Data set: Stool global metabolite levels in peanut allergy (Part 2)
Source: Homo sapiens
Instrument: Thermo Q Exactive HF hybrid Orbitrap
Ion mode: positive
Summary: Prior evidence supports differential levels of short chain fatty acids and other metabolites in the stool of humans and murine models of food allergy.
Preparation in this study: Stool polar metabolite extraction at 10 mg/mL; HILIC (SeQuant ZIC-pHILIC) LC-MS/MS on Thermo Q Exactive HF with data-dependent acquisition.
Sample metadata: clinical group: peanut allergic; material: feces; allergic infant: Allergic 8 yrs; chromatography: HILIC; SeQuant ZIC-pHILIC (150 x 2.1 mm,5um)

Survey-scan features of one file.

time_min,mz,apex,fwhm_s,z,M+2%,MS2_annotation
9.94,80.050,5.9e6,176,-,-,
9.94,233.114,2.6e6,16,1,-,
9.94,146.085,2.0e6,14,1,-,
9.94,144.066,1.0e6,20,-,-,
9.97,146.118,4.3e8,18,1,-,
9.97,160.133,2.7e8,16,1,-,
9.97,147.115,7.1e5,16,1,-,
10.00,162.076,4.9e7,14,1,-,
10.02,188.035,4.3e6,11,-,-,
10.02,146.150,1.8e6,11,1,-,
10.02,277.088,7.0e5,16,-,-,
10.05,166.053,8.0e7,14,1,3,
10.05,190.108,7.1e6,13,1,-,
10.05,146.086,1.4e6,16,-,-,
10.05,149.027,1.0e6,13,-,-,
10.07,175.108,2.5e7,16,1,-,
10.07,174.076,1.9e7,14,1,-,
10.07,147.077,2.6e6,17,1,-,
10.13,150.076,1.3e7,36,-,-,
10.16,248.124,1.2e7,10,1,-,
10.16,206.139,5.7e6,10,1,-,
10.18,220.118,1.2e7,11,1,-,
10.18,192.087,2.4e6,13,1,-,
10.18,256.082,2.2e6,13,1,-,
10.18,282.119,7.3e5,16,1,8,C10H20NO8+
10.20,140.034,1.2e7,17,1,-,
10.20,282.117,1.1e6,14,1,5,C10H20NO8+
10.22,104.071,2.0e7,15,1,-,
10.29,163.072,7.8e5,15,-,-,
10.29,308.146,7.5e5,15,1,6,
10.31,212.095,1.5e7,66,-,-,
10.31,203.139,4.4e6,14,1,-,
10.31,246.182,2.2e6,11,1,-,
10.31,130.159,1.7e6,23,1,-,
10.34,134.081,3.7e6,27,1,-,
10.34,148.097,2.0e6,15,1,-,
10.34,168.077,1.9e6,11,1,-,
10.34,231.098,8.3e5,33,1,-,
10.34,247.165,7.6e5,12,-,-,
10.36,156.587,9.7e5,14,-,-,
10.40,247.129,1.5e7,16,1,-,
10.40,132.066,2.8e6,16,1,-,
10.43,189.124,4.1e6,12,1,-,
10.43,177.087,1.9e6,13,1,-,
10.43,201.087,8.0e5,12,-,-,
10.47,176.092,3.3e7,17,1,-,
10.49,310.113,7.4e6,13,1,1,
10.52,160.097,1.3e6,19,-,-,
10.52,216.087,8.1e5,18,1,-,
10.54,90.056,5.0e7,16,1,-,
10.54,258.111,7.6e5,13,1,-,
10.56,228.108,9.3e5,19,1,8,
10.60,298.188,7.2e5,17,1,-,
10.62,224.113,4.6e6,25,-,-,
10.62,260.161,1.9e6,9,1,-,C11H22N3O4+
10.64,233.064,3.3e6,16,1,-,
10.69,270.097,7.5e6,13,1,-,C12H16NO6+
10.69,203.139,5.1e6,15,1,-,
10.69,252.108,1.4e6,13,1,-,
10.72,122.082,6.4e6,14,-,-,
10.72,222.098,2.2e6,12,1,-,
10.72,213.099,1.8e6,15,1,-,
10.72,274.188,1.3e6,14,1,-,C11H24N5O3+
10.72,114.092,8.0e5,42,-,-,
10.74,146.081,4.8e6,12,1,-,
10.74,180.087,2.9e6,21,-,-,
10.74,162.113,7.9e5,14,-,-,
10.78,203.053,1.8e7,15,1,-,
10.78,198.097,8.2e6,21,1,-,
10.78,250.129,5.1e6,15,1,-,C10H20NO6+
10.78,236.113,2.6e6,9,1,-,
10.78,233.114,1.7e6,11,1,-,
10.78,274.187,1.1e6,14,1,-,C11H24N5O3+
10.78,208.082,9.6e5,17,-,-,C7H14NO6+
10.78,190.071,8.5e5,22,-,-,
10.80,286.139,8.9e5,16,1,-,C12H20N3O5+
10.80,120.042,7.3e5,6,3,-,
10.85,246.181,4.6e6,15,1,-,C11H24N3O3+
10.85,120.042,1.4e6,4,1,-,
10.85,120.089,7.0e5,9,1,-,
10.87,236.114,1.6e6,9,1,-,
10.87,156.042,1.0e6,9,-,-,
10.90,120.066,2.8e8,16,1,1,
10.90,102.055,2.5e7,13,1,-,
10.90,74.061,6.8e6,15,-,-,
10.90,125.076,5.5e6,12,-,-,
10.90,263.124,1.3e6,18,1,-,C10H19N2O6+
10.92,250.129,1.6e6,7,-,-,C10H20NO6+
10.95,157.074,2.0e6,17,-,-,
10.95,120.090,1.4e6,12,-,-,
10.97,156.077,2.7e8,20,1,-,
10.97,110.072,1.7e7,19,1,-,
10.97,178.059,1.3e7,15,1,-,
10.97,495.296,7.8e5,38,1,-,
10.99,132.066,7.1e6,13,1,-,
10.99,226.070,7.3e5,12,1,-,
11.02,165.088,2.2e7,17,-,-,
11.02,190.119,1.2e6,10,1,-,
11.02,495.297,7.5e5,23,-,-,
11.04,258.111,1.1e6,13,-,-,
11.04,258.109,1.0e6,14,-,-,
11.04,132.104,1.0e6,13,3,-,
11.04,132.049,9.0e5,9,-,-,
11.04,191.078,7.2e5,13,-,-,
11.07,159.077,1.0e6,10,-,-,
11.10,133.074,1.8e6,13,1,-,
11.10,156.042,1.1e6,17,1,-,
11.12,132.077,2.9e8,16,1,-,
11.12,90.040,1.6e6,4,-,-,
11.16,133.061,7.3e5,18,-,-,
11.18,90.056,3.2e8,20,1,-,
11.18,91.053,7.7e5,17,-,-,
11.21,90.071,1.8e6,14,-,-,
11.23,94.063,1.9e6,16,-,-,
11.23,90.040,1.7e6,13,1,-,
11.23,129.066,1.0e6,14,-,-,
11.26,229.129,1.7e6,13,1,-,C9H17N4O3+
11.31,229.130,2.0e6,12,1,-,C9H17N4O3+
11.33,203.053,2.0e7,24,1,1,
11.33,217.130,5.6e6,13,1,-,
11.33,335.093,9.9e5,41,1,-,
11.33,304.099,6.9e5,16,1,-,
11.35,164.092,2.9e6,15,1,-,
11.35,212.053,2.7e6,11,1,-,
11.35,148.043,2.5e6,13,-,-,
11.35,282.119,7.3e5,14,1,-,
11.43,190.071,3.3e7,14,1,-,
11.43,132.066,5.3e6,17,1,-,
11.43,150.076,2.4e6,20,-,-,
11.43,148.004,7.7e5,12,-,-,
11.45,126.022,1.5e7,14,1,2,
11.45,172.061,1.0e6,14,-,-,
11.47,169.059,6.8e6,11,1,-,
11.52,147.077,1.6e8,17,1,-,
11.52,132.102,2.6e6,28,-,-,
11.52,256.093,1.4e6,14,1,2,C10H14N3O5+
11.54,189.123,3.2e7,15,1,-,
11.54,146.093,5.6e6,12,1,-,
11.54,244.166,2.1e6,5,-,-,
11.54,226.071,7.4e5,13,1,-,
11.56,116.071,2.7e6,22,1,-,
11.58,225.123,1.7e7,11,1,-,C11H17N2O3+
11.58,198.097,7.9e6,19,1,-,
11.61,134.081,3.2e6,30,1,-,
11.61,190.119,2.6e6,9,-,-,
11.63,175.072,1.8e7,14,1,1,
11.69,133.061,2.6e6,13,1,-,
11.69,148.027,1.8e6,7,-,-,
11.69,148.092,1.7e6,7,1,-,
11.69,171.077,1.0e6,24,-,-,
11.71,130.050,4.5e7,28,1,-,
11.71,175.108,3.0e7,15,1,-,
11.71,154.074,2.7e6,15,-,-,
11.71,148.093,2.2e6,15,1,-,
11.71,161.092,1.2e6,16,-,-,
11.71,245.112,7.6e5,20,-,-,
11.75,148.060,4.9e8,18,1,1,
11.75,84.045,1.8e7,16,1,-,
11.75,102.055,1.2e7,15,1,-,
11.75,149.058,1.1e6,15,-,-,
11.77,148.028,2.3e6,7,1,-,
11.80,280.103,5.8e6,14,1,2,C10H18NO8+
11.83,148.029,1.8e6,10,1,-,
11.83,148.094,1.6e6,11,-,-,
11.85,176.103,5.7e6,13,1,-,
11.85,244.165,2.8e6,28,-,-,C11H22N3O3+
11.85,176.056,1.8e6,16,1,-,
11.88,434.191,1.1e6,16,1,12,
11.90,104.071,9.2e7,15,1,-,
11.90,87.045,9.4e6,15,1,-,
11.90,434.187,1.3e6,24,1,10,
11.90,118.063,1.3e6,6,1,-,
11.93,86.061,8.6e6,15,1,-,
11.96,118.087,2.4e8,16,1,-,
11.96,101.060,2.4e7,16,1,-,
11.96,100.076,1.7e7,16,1,-,
11.99,118.063,1.2e6,13,1,-,
12.01,134.045,5.3e7,15,1,-,
12.04,118.110,1.4e6,11,-,-,
12.06,266.123,6.6e6,11,1,-,C10H20NO7+
12.06,148.097,4.1e6,10,1,-,
12.10,76.040,2.6e7,17,1,-,
12.10,365.105,4.4e6,13,1,2,
12.10,88.040,2.6e6,17,-,-,
12.12,230.186,2.1e7,17,1,-,
12.12,150.077,8.7e5,13,-,-,
12.14,106.050,5.3e7,14,1,-,
12.14,255.134,1.8e6,12,1,-,
12.14,110.058,1.0e6,10,-,-,
12.19,323.145,9.7e6,11,1,1,C12H23N2O8+
12.19,219.098,3.9e6,17,-,-,C8H15N2O5+
12.19,83.061,1.0e6,218,-,-,
12.19,280.140,8.3e5,14,1,-,
12.21,134.082,1.1e6,12,1,-,
12.25,249.109,8.7e5,18,1,-,
12.25,164.092,8.7e5,20,1,16,
12.28,176.062,8.4e5,17,1,-,
12.30,176.103,2.0e8,18,1,1,
12.30,159.077,3.7e7,18,1,-,
12.30,113.071,2.9e6,15,1,-,
12.30,351.197,9.4e5,11,1,-,
12.30,249.107,8.1e5,20,1,-,
12.35,198.085,1.3e7,19,-,-,
12.35,177.100,1.5e6,16,-,-,
12.37,176.146,7.1e5,7,1,-,
12.44,360.150,6.8e6,18,1,2,
12.46,247.128,9.0e5,10,1,-,
12.48,272.172,5.7e6,21,1,-,
12.48,132.102,2.1e6,232,-,-,C6H14NO2+
12.50,246.156,5.3e6,12,1,-,
12.50,365.106,3.9e6,17,-,-,
12.63,168.029,5.4e7,21,1,-,2;6-Pyridinedicarboxylic acid; C7H5NO4 [M+H]+
12.63,218.150,6.9e6,17,1,-,C9H20N3O3+
12.63,148.072,2.1e6,16,-,-,
12.63,276.119,8.3e5,13,1,-,
12.65,244.166,1.3e7,46,1,-,
12.65,185.056,2.0e6,16,-,-,
12.65,190.011,1.4e6,17,1,-,
12.67,134.081,7.0e6,13,1,-,
12.72,205.082,9.5e5,13,1,-,
12.72,164.074,7.5e5,13,1,-,
12.78,92.071,1.3e6,20,-,-,
12.80,180.087,9.4e5,28,-,-,
12.82,162.076,1.2e6,25,-,-,
12.84,275.172,9.5e5,11,1,-,
12.89,364.122,1.4e6,12,1,-,
12.96,408.166,1.8e6,14,1,2,
13.01,170.165,1.2e6,41,-,-,
13.04,146.154,8.4e6,22,1,-,
13.04,262.151,1.4e6,11,1,-,
13.12,204.135,7.3e6,16,1,-,
13.12,265.140,4.3e6,32,1,-,
13.12,234.145,1.7e6,11,1,-,
13.21,189.160,5.0e6,25,1,-,
13.21,290.146,9.6e5,14,1,-,
13.25,232.141,1.4e7,17,1,-,
13.31,217.032,1.1e6,42,1,-,
13.35,304.162,3.0e6,14,1,1,
13.35,212.078,9.6e5,43,-,-,
13.37,144.102,9.0e6,39,1,-,
13.44,279.155,4.0e6,23,1,-,C11H23N2O6+
13.46,205.082,1.3e6,13,1,-,
13.54,176.103,9.9e5,5,-,-,
13.56,247.140,3.3e6,14,1,-,
13.56,276.156,3.2e6,14,1,-,
13.56,219.134,1.9e6,16,1,-,
13.79,159.149,2.8e6,27,1,-,
13.81,246.181,7.5e6,28,-,-,
13.90,144.982,1.2e6,371,1,35,
14.27,234.077,1.7e6,76,1,-,
14.45,157.134,1.3e6,23,-,-,
14.47,128.954,9.3e5,61,-,-,
14.56,212.139,1.2e6,25,1,-,
14.63,226.155,1.0e6,21,1,-,C11H20N3O2+
14.69,279.155,5.1e6,29,1,-,
14.69,277.103,1.1e6,10,1,-,
14.95,148.061,6.9e5,16,1,-,
15.03,145.134,4.8e6,26,1,-,
15.12,148.133,4.0e6,23,1,-,
15.22,76.076,3.0e6,34,1,-,
15.29,234.077,1.7e6,75,-,-,
15.44,227.139,1.1e6,18,-,-,
15.55,92.071,1.4e6,31,-,-,
15.66,123.092,1.8e6,28,1,-,
15.68,104.107,6.0e7,26,1,-,
15.71,131.118,9.8e6,24,1,-,
15.77,74.097,7.2e6,27,1,-,
15.79,153.102,2.0e6,27,-,-,
16.17,175.144,2.7e6,19,-,-,
16.23,104.071,7.3e5,79,-,-,
16.32,265.112,3.3e6,44,-,-,Thiamine; C12H17N4OS [M]+
16.32,227.139,1.3e6,23,1,-,
16.43,183.113,1.3e6,29,-,-,
16.49,203.151,4.3e6,25,1,-,
16.49,122.082,1.0e6,35,-,-,
16.73,205.155,9.1e5,18,1,1,
16.91,298.187,1.1e6,16,1,-,
17.04,215.655,1.3e6,17,-,-,
17.04,151.626,9.3e5,21,-,-,
17.06,128.954,1.9e6,132,-,-,
17.11,213.123,1.9e7,26,1,-,
17.26,189.160,2.7e7,22,1,-,Nepsilon;nepsilon;nepsilon-trimethyllysine; C9H20N2O2 [M+H]+
17.38,243.134,7.3e6,23,1,-,
17.40,204.134,2.3e6,32,1,-,
17.51,287.160,2.3e6,18,1,1,
17.53,185.140,1.5e6,25,1,-,C8H17N4O+
17.53,177.087,1.3e6,20,1,-,
17.55,133.097,5.2e7,28,-,-,
17.55,116.071,1.6e7,28,1,-,
17.62,115.087,4.2e6,27,-,-,
17.62,134.101,3.1e6,25,-,-,
17.62,155.079,2.0e6,24,1,-,
17.72,250.155,9.0e5,24,1,-,
18.04,246.181,6.6e6,27,-,-,
18.06,273.144,3.3e6,22,1,-,
18.13,317.171,8.0e5,17,1,-,
18.22,161.129,1.6e6,23,-,-,C7H17N2O2+
18.22,229.119,1.6e6,25,1,-,
18.35,259.129,9.4e5,18,1,-,
18.41,128.954,1.7e6,81,-,-,
18.50,199.108,7.9e5,18,1,-,
18.54,80.050,5.5e6,574,-,-,
18.60,303.155,1.9e7,24,1,1,
18.85,72.082,1.9e7,37,1,-,
18.85,73.085,9.7e5,32,-,-,
18.92,86.097,3.0e6,40,1,-,
19.28,147.113,1.4e8,25,1,-,
19.28,130.086,2.1e7,25,1,-,
19.28,169.095,5.8e6,28,1,-,
19.28,293.218,7.6e5,11,1,-,
19.30,191.103,3.6e6,20,1,-,
19.30,293.217,7.3e5,18,1,-,
19.30,358.199,6.9e5,29,1,-,
19.34,212.095,1.2e7,48,1,1,
19.34,147.080,7.1e5,19,1,-,
19.36,132.113,2.0e6,24,1,-,
19.36,148.110,7.6e5,23,1,-,
19.38,155.127,2.0e6,22,-,-,
19.38,191.077,7.9e5,37,-,-,
19.40,84.081,6.5e6,37,1,-,
19.51,319.150,2.1e6,22,-,-,
19.62,102.092,1.2e6,29,1,-,
19.62,99.092,1.0e6,29,-,-,
19.62,128.071,8.9e5,41,1,-,
19.70,133.097,9.2e5,39,-,-,
19.91,162.113,2.2e6,23,1,-,
20.19,100.113,5.9e6,63,-,-,C6H14N+
20.31,175.119,5.0e7,34,1,-,
20.44,185.127,1.1e7,33,-,-,
21.73,132.113,6.6e6,38,1,-,
22.80,157.097,1.1e6,49,-,-,
23.95,139.018,2.3e6,746,1,-,
24.12,123.041,2.6e6,484,-,-,
24.38,164.067,2.4e6,409,-,-,
26.23,106.972,1.5e6,26,-,-,
26.23,105.043,7.5e5,30,-,-,
26.25,168.946,4.3e6,25,1,-,
26.27,128.954,1.9e7,25,1,-,
26.30,234.918,8.9e5,23,1,-,
27.26,84.912,1.3e6,27,-,-,
27.26,144.928,1.1e6,18,-,-,
27.49,250.051,2.6e6,51,1,-,
27.52,78.956,1.6e6,55,-,-,
27.58,160.901,6.2e6,38,-,-,
27.65,94.930,3.4e7,29,-,-,
27.65,138.920,3.8e6,28,-,-,
27.65,79.990,2.7e6,25,1,6,
27.67,176.875,3.4e7,24,1,22,
27.67,96.928,5.7e6,29,-,-,
27.67,338.832,2.2e6,18,1,13,
27.69,276.832,1.8e6,18,1,-,
27.69,232.842,1.3e6,20,-,-,
28.25,144.928,9.0e5,33,-,-,
